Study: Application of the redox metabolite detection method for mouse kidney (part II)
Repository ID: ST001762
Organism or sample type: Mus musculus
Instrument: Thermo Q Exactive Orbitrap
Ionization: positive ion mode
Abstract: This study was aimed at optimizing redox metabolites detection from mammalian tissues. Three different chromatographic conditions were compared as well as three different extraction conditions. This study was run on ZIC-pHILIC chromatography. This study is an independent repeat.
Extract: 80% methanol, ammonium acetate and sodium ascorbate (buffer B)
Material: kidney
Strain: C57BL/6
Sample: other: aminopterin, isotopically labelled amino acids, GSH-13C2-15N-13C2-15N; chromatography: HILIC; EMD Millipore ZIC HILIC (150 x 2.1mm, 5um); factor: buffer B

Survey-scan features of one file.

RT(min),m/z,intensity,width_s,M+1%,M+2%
12.74,676.426,2.1e5,17,-,-
12.74,164.128,2.0e5,39,-,-
12.74,976.390,1.7e5,39,-,-
12.74,685.892,1.4e5,9,-,-
12.74,640.972,1.3e5,17,-,-
12.74,675.886,7.9e4,13,-,-
12.74,189.148,7.4e4,24,-,-
12.74,734.208,6.7e4,15,-,-
12.74,383.228,6.6e4,11,-,-
12.78,798.775,1.1e6,31,-,-
12.78,799.230,7.7e5,26,-,-
12.78,625.006,5.5e5,17,20,-
12.78,878.752,4.9e5,26,-,-
12.78,810.962,3.8e5,28,-,-
12.78,422.036,3.7e5,15,-,-
12.78,799.321,3.6e5,28,-,-
12.78,742.882,3.0e5,26,-,-
12.78,581.041,2.9e5,15,18,-
12.78,618.989,1.9e5,13,-,-
12.78,646.988,1.6e5,17,-,-
12.78,811.146,1.4e5,7,-,-
12.78,990.619,1.4e5,13,-,-
12.78,799.503,1.3e5,17,-,-
12.78,662.953,9.2e4,17,-,-
12.78,746.131,8.7e4,9,-,-
12.82,799.139,8.5e5,26,-,-
12.82,810.598,7.7e5,35,-,-
12.82,810.780,6.1e5,31,-,-
12.82,891.657,2.3e5,17,-,-
12.82,891.357,2.1e5,17,85,-
12.82,891.557,1.9e5,31,-,-
12.82,189.153,1.5e5,13,-,-
12.82,746.380,1.3e5,26,-,-
12.82,990.506,1.1e5,20,-,-
12.82,730.957,6.5e4,13,-,-
12.83,743.716,7.4e4,12,-,-
12.85,743.132,6.7e5,28,-,-
12.85,810.416,6.6e5,31,-,-
12.85,732.127,2.6e5,37,-,-
12.85,976.501,1.6e5,28,-,-
12.85,891.757,1.5e5,28,-,-
12.85,70.065,1.5e5,24,-,-
12.85,190.157,1.1e5,22,-,-
12.85,686.277,7.2e4,11,-,-
12.85,990.285,6.9e4,9,-,-
12.85,184.090,6.7e4,28,-,-
12.89,810.507,7.1e5,31,-,-
12.89,115.087,6.6e5,22,-,-
12.89,742.965,4.9e5,26,95,-
12.89,810.325,4.0e5,31,-,-
12.89,810.871,3.7e5,28,-,-
12.89,743.465,2.3e5,24,-,-
12.89,686.122,2.1e5,31,-,-
12.89,976.058,2.1e5,7,-,-
12.89,132.102,1.6e5,44,-,-
12.89,742.798,1.5e5,26,-,-
12.89,743.548,1.1e5,20,-,-
12.89,218.150,1.1e5,22,-,-
12.89,990.397,9.3e4,17,-,-
12.93,743.382,3.2e5,31,-,-
12.93,686.200,2.2e5,28,-,-
12.93,811.053,1.5e5,31,-,-
12.93,891.256,1.2e5,13,-,-
12.93,523.998,6.6e4,22,-,-
13.00,810.689,8.2e5,26,-,-
13.00,155.079,7.0e4,17,-,-
13.02,746.295,1.5e5,9,-,-
13.02,746.464,7.8e4,14,-,-
13.03,743.216,5.8e5,31,-,-
13.03,686.045,2.4e5,17,-,-
13.03,177.123,2.1e5,22,-,-
13.03,685.968,1.9e5,26,-,-
13.03,192.142,1.4e5,22,-,-
13.03,790.345,9.2e4,22,-,-
13.07,357.224,4.0e5,17,14,-
13.07,289.150,2.3e5,28,-,-
13.07,198.905,1.0e5,119,-,-
13.07,275.207,9.8e4,35,-,-
13.07,281.106,6.9e4,31,-,-
13.11,790.278,7.9e4,15,-,-
13.11,214.647,7.0e4,22,-,-
13.11,158.913,6.3e4,68,-,-
13.14,262.906,7.3e4,61,-,-
13.18,176.924,8.5e4,109,-,-
13.22,369.249,7.1e5,26,19,-
13.22,185.128,2.2e5,26,22,-
13.22,317.149,7.0e4,114,-,-
13.25,258.110,8.0e5,9,-,-
13.25,132.077,5.9e5,9,-,-
13.25,118.086,2.4e5,9,-,-
13.25,162.112,1.8e5,11,-,-
13.25,114.066,9.7e4,13,-,-
13.29,151.625,9.6e5,22,-,-
13.29,186.912,1.1e5,65,-,-
13.33,189.135,4.6e5,26,8,-
13.33,179.128,2.9e5,24,14,-
13.33,799.320,8.5e4,9,-,-
13.33,226.904,6.7e4,61,-,-
13.36,357.249,8.5e5,26,18,-
13.36,144.102,1.3e5,28,-,-
